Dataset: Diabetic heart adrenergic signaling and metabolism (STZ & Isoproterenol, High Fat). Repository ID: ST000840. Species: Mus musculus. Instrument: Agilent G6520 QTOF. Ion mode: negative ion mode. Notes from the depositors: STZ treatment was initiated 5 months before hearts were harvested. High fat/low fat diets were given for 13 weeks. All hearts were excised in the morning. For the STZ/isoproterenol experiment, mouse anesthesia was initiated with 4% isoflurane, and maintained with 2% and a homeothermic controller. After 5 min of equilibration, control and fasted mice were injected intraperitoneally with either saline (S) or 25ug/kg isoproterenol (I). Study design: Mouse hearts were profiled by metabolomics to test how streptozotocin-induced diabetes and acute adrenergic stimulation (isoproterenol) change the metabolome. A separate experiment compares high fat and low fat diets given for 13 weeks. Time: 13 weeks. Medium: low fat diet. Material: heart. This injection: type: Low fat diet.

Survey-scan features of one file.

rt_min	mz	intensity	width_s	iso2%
10.63	198.960	9.5e2	9	-
10.63	346.842	8.8e2	14	-
10.63	298.834	8.2e2	10	-
10.63	118.969	8.0e2	19	-
10.64	286.887	2.2e3	31	-
10.64	294.899	1.9e3	10	-
10.64	306.849	1.4e3	28	-
10.64	167.038	1.1e3	11	-
10.64	334.889	1.0e3	13	-
10.64	400.862	9.3e2	11	-
10.64	256.958	9.0e2	19	-
10.64	288.883	8.5e2	24	-
10.64	468.774	8.1e2	15	-
10.66	180.923	2.9e3	42	-
10.66	240.877	1.7e3	37	-
10.66	392.849	9.1e2	13	-
10.66	296.837	9.1e2	19	-
10.68	228.927	2.5e3	38	-
10.68	248.890	1.5e3	38	-
10.68	344.845	1.2e3	13	-
10.68	404.798	7.8e2	22	-
10.69	214.044	3.2e3	18	-
10.69	168.961	2.0e3	14	-
10.69	352.856	1.6e3	12	-
10.71	246.894	4.0e3	39	-
10.71	172.018	1.4e3	13	-
10.71	166.948	1.1e3	17	-
10.71	72.992	9.5e2	11	-
10.73	150.996	3.1e3	17	-
10.73	216.969	2.8e3	15	-
10.73	238.881	2.3e3	36	-
10.73	208.957	1.7e3	7	-
10.73	144.966	1.1e3	18	-
10.73	214.951	9.0e2	16	-
10.73	306.999	7.9e2	13	-
10.73	169.004	7.8e2	16	-
10.74	129.016	3.9e3	21	-
10.74	190.989	1.9e3	15	-
10.74	144.968	1.2e3	9	-
10.76	143.050	1.9e3	15	-
10.76	244.997	1.6e3	12	-
10.76	397.068	1.2e3	10	-
10.78	208.955	1.8e3	11	-
10.78	206.990	1.3e3	17	-
10.78	232.996	1.1e3	17	-
10.78	313.046	9.9e2	9	-
10.78	142.052	9.2e2	16	-
10.78	280.975	8.8e2	13	-
10.79	383.108	2.8e3	19	-
10.79	166.952	1.2e3	7	-
10.79	130.048	1.1e3	9	-
10.81	167.015	1.3e3	5	-
10.84	198.889	2.7e3	42	-
10.88	270.969	2.5e3	18	-
10.88	200.058	1.4e3	5	-
10.88	278.068	1.3e3	7	-
10.88	135.041	1.2e3	12	-
10.88	190.050	1.1e3	5	-
10.88	202.051	8.3e2	5	-
10.89	287.054	3.0e3	9	-
10.89	217.049	2.1e3	11	-
10.89	983.554	1.7e3	7	-
10.89	164.975	1.2e3	41	-
10.89	253.213	9.6e2	34	-
10.91	983.545	1.4e3	8	-
10.93	162.957	1.3e3	28	-
10.93	134.045	1.3e3	23	-
10.93	896.571	9.8e2	11	-
10.93	99.006	8.1e2	10	-
10.94	174.014	1.9e3	6	-
10.94	302.052	1.1e3	9	-
10.94	150.019	1.0e3	9	-
10.94	154.945	9.8e2	7	-
10.94	443.123	8.6e2	11	-
10.94	120.036	8.1e2	32	-
10.96	856.497	3.8e3	80	23
10.98	878.571	1.1e3	8	-
10.98	247.043	7.9e2	22	-
10.99	172.093	1.1e3	7	-
11.01	160.058	1.8e3	9	-
11.01	116.032	9.8e2	15	-
11.03	284.262	8.6e2	51	-
11.03	334.021	8.5e2	4	-
11.04	240.084	3.3e3	9	-
11.04	298.040	1.5e3	4	-
11.04	632.241	9.5e2	10	-
11.06	88.039	3.5e3	10	-
11.06	316.115	2.9e3	9	-
11.06	549.165	2.5e3	8	-
11.06	400.048	1.6e3	12	-
11.06	548.167	1.3e3	8	-
11.06	225.086	1.2e3	9	-
11.08	201.054	3.8e3	12	-
11.08	321.075	3.7e3	12	-
11.08	244.096	2.8e3	10	-
11.08	103.038	1.7e3	8	-
11.08	437.182	1.6e3	6	-
11.08	451.169	1.5e3	10	-
11.08	444.196	1.4e3	8	-
11.08	558.353	1.2e3	12	-
11.08	334.017	9.1e2	5	-
11.08	181.003	7.8e2	6	-
11.09	226.085	3.3e3	10	-
11.09	300.099	1.5e3	10	-
11.09	297.068	1.4e3	13	-
11.09	262.064	1.1e3	7	-
11.09	373.125	9.4e2	8	-
11.09	204.964	9.3e2	51	-
11.09	832.560	8.8e2	49	-
11.11	304.060	1.5e3	13	-
11.11	198.958	9.6e2	19	-
11.11	232.065	8.2e2	10	-
11.12	217.114	1.9e3	10	-
11.12	304.850	1.2e3	22	-
11.16	701.180	1.3e3	20	-
11.17	282.246	1.6e3	213	-
11.19	896.556	8.6e2	19	-
11.21	256.232	1.6e3	23	-
11.21	198.954	8.5e2	23	-
11.22	187.987	1.1e3	9	-
11.24	207.971	1.6e3	8	-
11.24	443.127	1.1e3	12	-
11.24	284.262	1.0e3	46	-
11.24	303.226	8.5e2	35	-
11.26	185.989	3.1e3	10	-
11.26	405.150	1.4e3	157	-
11.26	255.977	7.9e2	9	-
11.27	154.943	1.9e3	73	-
11.27	190.007	1.1e3	10	-
11.27	247.038	1.1e3	10	-
11.31	327.227	8.6e2	45	-
11.32	895.576	2.4e3	155	-
11.32	451.082	1.9e3	31	-
11.34	111.015	1.1e3	12	-
11.34	468.097	1.0e3	22	-
11.34	248.968	1.0e3	34	-
11.37	421.219	1.6e3	61	-
11.37	256.230	1.4e3	19	-
11.37	307.106	1.2e3	16	-
11.37	247.041	1.1e3	9	-
11.39	253.210	1.1e3	7	-
11.41	747.487	9.6e2	74	-
11.41	450.089	8.4e2	16	-
11.42	603.951	9.1e2	62	-
11.47	469.093	3.2e3	34	-
11.47	256.231	1.4e3	142	-
11.47	820.454	1.1e3	63	-
11.49	246.892	1.4e3	17	-
11.49	864.558	1.3e3	67	-
11.49	521.099	9.2e2	28	-
11.49	162.835	7.8e2	55	-
11.51	792.541	1.0e3	120	-
11.51	233.051	8.9e2	13	-
11.52	468.096	7.8e2	5	-
11.54	131.080	3.1e3	30	-
11.54	764.500	2.1e3	157	-
11.54	274.050	8.4e2	31	-
11.54	819.552	8.2e2	6	-
11.56	146.045	2.0e3	10	-
11.56	286.894	8.9e2	19	-
11.56	249.031	8.6e2	36	-
11.57	195.082	1.1e3	26	-
11.57	442.127	8.8e2	45	-
11.59	103.038	2.5e3	11	-
11.59	197.803	1.2e3	76	-
11.59	775.525	1.1e3	16	-
11.59	865.562	9.5e2	64	-
11.59	232.919	9.3e2	37	-
11.59	174.102	8.6e2	35	-
11.61	231.058	1.6e3	26	-
11.61	837.522	1.4e3	110	-
11.61	253.213	8.7e2	15	-
11.64	147.063	3.6e3	11	-
11.64	345.083	8.2e2	19	-
11.67	230.005	1.0e3	8	-
11.69	247.037	1.8e3	19	-
11.69	203.062	1.3e3	9	-
11.71	325.023	1.2e3	28	-
11.72	187.070	2.1e3	9	-
11.72	519.101	1.4e3	53	-
11.72	253.212	7.8e2	19	-
11.74	145.058	1.7e3	51	-
11.74	442.124	9.3e2	8	-
11.74	230.145	8.2e2	25	-
11.75	1145.551	1.1e3	13	31
11.77	176.041	1.0e3	48	-
11.77	262.868	8.8e2	13	-
11.79	199.069	8.8e2	11	-
11.80	136.889	9.7e2	35	-
11.80	180.928	9.5e2	23	-
11.82	189.084	1.8e3	28	-
11.85	283.052	2.2e3	15	-
11.87	208.980	1.4e3	11	-
11.89	110.070	1.6e3	14	-
11.90	173.003	3.7e3	12	-
11.90	828.975	1.0e3	75	-
11.92	188.976	1.2e3	12	-
11.92	195.807	1.1e3	59	-
11.92	325.030	1.0e3	9	-
11.92	832.572	8.1e2	6	-
11.94	181.105	1.0e3	12	-
11.94	263.050	8.9e2	8	-
11.97	325.024	8.6e2	11	-
11.99	819.559	8.0e2	29	-
12.00	180.945	8.5e2	4	-
12.04	864.551	9.9e2	54	38
12.07	635.198	1.3e3	104	-
12.07	776.542	9.5e2	48	-
12.12	204.909	3.0e3	130	-
12.14	156.987	1.6e3	13	-
12.14	252.060	1.4e3	14	-
12.14	188.933	1.2e3	14	-
12.14	828.978	9.3e2	25	-
12.14	212.871	8.6e2	11	-
12.17	873.482	9.2e2	20	-
12.17	345.085	8.2e2	19	-
12.19	208.066	7.8e2	15	-
12.22	154.930	1.8e3	8	-
12.27	381.078	3.1e3	10	-
12.27	192.982	1.9e3	8	-
12.27	173.100	1.4e3	28	-
12.27	239.001	1.1e3	12	-
12.27	380.082	1.0e3	8	-
12.29	278.051	2.7e3	6	-
12.29	89.022	9.0e2	10	-
12.29	293.044	8.4e2	6	-
12.30	172.970	3.3e3	6	-
12.30	203.099	1.9e3	13	-
12.30	233.043	1.4e3	10	-
12.30	75.007	1.3e3	8	-
12.30	196.912	1.1e3	8	-
12.30	342.821	1.0e3	22	-
12.30	117.015	9.0e2	9	-
12.32	248.968	1.1e3	32	-
12.32	180.947	1.0e3	15	-
12.32	284.263	8.6e2	8	-
12.34	262.868	8.3e2	20	-
12.34	241.054	8.3e2	11	-
12.35	286.803	9.3e2	27	-
12.37	247.036	1.1e3	7	-
12.38	155.043	1.8e3	8	-
12.38	871.545	9.2e2	31	-
12.38	216.095	8.8e2	16	-
12.42	350.782	1.3e3	14	-
12.42	120.036	9.5e2	48	-
12.42	165.036	8.6e2	13	-
12.42	156.911	8.4e2	5	-
12.42	272.828	7.9e2	17	-
12.43	282.995	1.1e3	10	-
12.45	171.003	1.4e3	8	-
12.45	270.835	8.1e2	7	-
12.47	154.059	1.2e3	44	-
12.47	378.097	1.1e3	11	-
12.47	519.104	9.8e2	32	-
12.48	252.061	1.5e3	27	-
12.48	248.970	1.2e3	33	-
12.52	214.866	1.2e3	58	-
12.52	958.216	8.0e2	4	-
12.53	203.054	1.3e3	21	-
12.55	181.024	3.5e3	36	-
12.55	203.051	1.1e3	11	-
12.55	188.931	9.0e2	18	-
12.55	334.814	8.1e2	16	-
12.57	219.026	1.6e3	27	-
12.57	790.516	1.1e3	77	-
12.57	470.245	9.5e2	48	-
12.57	345.083	8.6e2	86	-
12.58	221.024	1.2e3	24	-
12.58	324.009	1.0e3	6	-
12.58	190.894	7.9e2	12	-
12.60	359.986	1.5e3	8	-
12.60	179.051	1.5e3	14	-
12.60	243.070	9.2e2	15	-
12.60	361.982	8.1e2	8	-
12.62	443.124	1.7e3	53	-
12.62	288.054	1.4e3	9	-
12.62	288.798	1.0e3	53	-
12.62	517.265	8.5e2	12	-
12.63	287.057	2.1e3	8	-
12.63	310.789	1.8e3	18	-
12.63	260.874	1.4e3	40	-
12.63	873.473	1.2e3	47	-
12.65	195.046	2.5e3	12	-
12.65	249.026	1.0e3	29	-
12.65	201.060	1.0e3	13	-
12.65	327.226	8.7e2	79	-
12.67	196.916	1.1e3	21	-
12.67	945.453	9.7e2	12	-
12.68	352.775	1.5e3	50	-
12.68	307.064	1.4e3	7	-
12.68	185.086	9.0e2	21	-
12.68	792.542	7.8e2	52	-
12.70	307.060	1.3e3	10	-
12.70	286.802	1.1e3	44	-
12.72	637.193	7.8e2	45	-
12.75	225.094	2.9e3	27	-
12.75	304.770	1.1e3	78	-
12.75	165.037	1.1e3	10	-
12.77	180.949	1.2e3	70	-
12.77	461.258	1.1e3	18	-
12.77	489.260	8.2e2	13	-
12.78	441.124	3.6e3	164	-
12.78	247.040	1.1e3	8	-
12.78	111.017	8.0e2	6	-
12.80	132.936	2.8e3	105	-
12.80	872.472	1.9e3	104	-
12.80	635.196	1.1e3	74	-
12.82	176.041	1.0e3	46	-
12.82	287.048	8.2e2	9	-
12.83	278.842	2.2e3	111	-
12.83	489.268	9.5e2	11	-
12.85	222.881	1.7e3	27	-
12.85	342.818	1.4e3	80	-
12.85	886.531	1.1e3	49	-
12.85	230.908	1.1e3	54	-
12.87	296.813	1.8e3	72	-
12.87	249.016	7.9e2	7	-
12.88	308.092	1.9e3	9	-
12.88	134.929	9.8e2	9	-
12.90	334.814	9.4e2	14	-
12.90	254.876	8.8e2	13	-
12.90	434.724	8.2e2	32	-
12.92	426.709	8.7e2	40	-
12.92	517.268	8.1e2	26	-
12.93	156.987	3.2e3	79	-
12.93	238.856	2.7e3	82	-
12.93	280.839	1.0e3	57	-
12.95	312.788	1.8e3	45	-
12.95	196.921	1.1e3	10	-
12.97	368.748	1.7e3	57	-
12.97	336.806	1.2e3	37	-
12.97	327.223	8.0e2	46	-
12.97	856.490	8.0e2	9	-
12.98	869.552	1.5e3	52	-
12.98	72.969	1.4e3	96	-
12.98	302.775	9.7e2	66	-
13.00	276.848	2.5e3	93	-
13.00	114.923	1.7e3	78	-
13.00	350.780	1.4e3	88	-
13.00	873.471	1.0e3	51	-
13.00	94.979	1.0e3	59	-
13.00	461.252	9.9e2	12	-
13.00	360.789	8.2e2	10	-
13.01	114.978	1.6e3	91	-
13.01	230.840	1.5e3	96	-
13.01	122.965	1.0e3	43	-
13.01	529.277	8.9e2	36	-
13.01	414.757	8.0e2	56	-
13.03	290.081	1.6e3	9	-
13.03	156.910	1.5e3	94	-
13.05	337.072	1.8e3	10	-
13.05	366.753	1.2e3	41	-
13.05	192.953	1.1e3	32	-
13.05	489.257	9.0e2	7	-
13.05	958.221	8.3e2	7	-
13.08	294.816	3.8e3	90	-
13.10	195.047	2.6e3	14	-
13.10	188.900	1.7e3	30	-
13.10	212.870	1.3e3	104	-
13.11	110.897	3.4e3	112	-
13.11	292.822	2.6e3	66	-
13.11	174.054	9.2e2	9	-
13.13	489.268	1.1e3	10	-
13.13	490.686	9.1e2	42	-
13.13	334.817	8.8e2	13	-
13.13	336.813	7.8e2	5	-
13.16	310.790	2.6e3	75	-
13.16	154.059	9.2e2	27	-
13.18	358.793	2.1e3	77	-
13.18	270.844	1.2e3	19	-
13.18	416.753	9.7e2	84	-
13.18	384.722	8.2e2	63	-
13.20	443.123	1.7e3	70	-
13.20	862.507	1.4e3	11	-
13.21	196.921	1.1e3	14	-
13.21	249.019	1.0e3	12	-
13.23	222.881	1.6e3	62	-
13.23	336.807	1.1e3	44	-
13.25	366.753	1.3e3	39	-
13.26	864.550	9.2e2	74	-
13.28	228.843	1.9e3	78	-
13.28	503.263	9.8e2	69	-
13.30	312.785	1.4e3	4	-
13.30	249.024	8.6e2	18	-
13.31	352.777	1.5e3	49	-
13.31	442.127	1.5e3	110	-
13.31	230.904	8.3e2	8	-
13.33	374.767	1.5e3	54	-
13.33	248.969	1.2e3	63	-
13.35	60.993	2.0e3	93	-
13.35	117.015	1.5e3	12	-
13.35	260.112	1.2e3	11	-
13.35	253.212	1.1e3	23	-
13.35	99.005	7.8e2	22	-
13.36	489.270	9.0e2	13	-
13.36	360.791	8.2e2	15	-
13.38	188.902	1.4e3	40	-
13.38	116.033	1.2e3	9	-
13.38	366.756	9.3e2	11	-
13.38	136.934	8.1e2	29	-
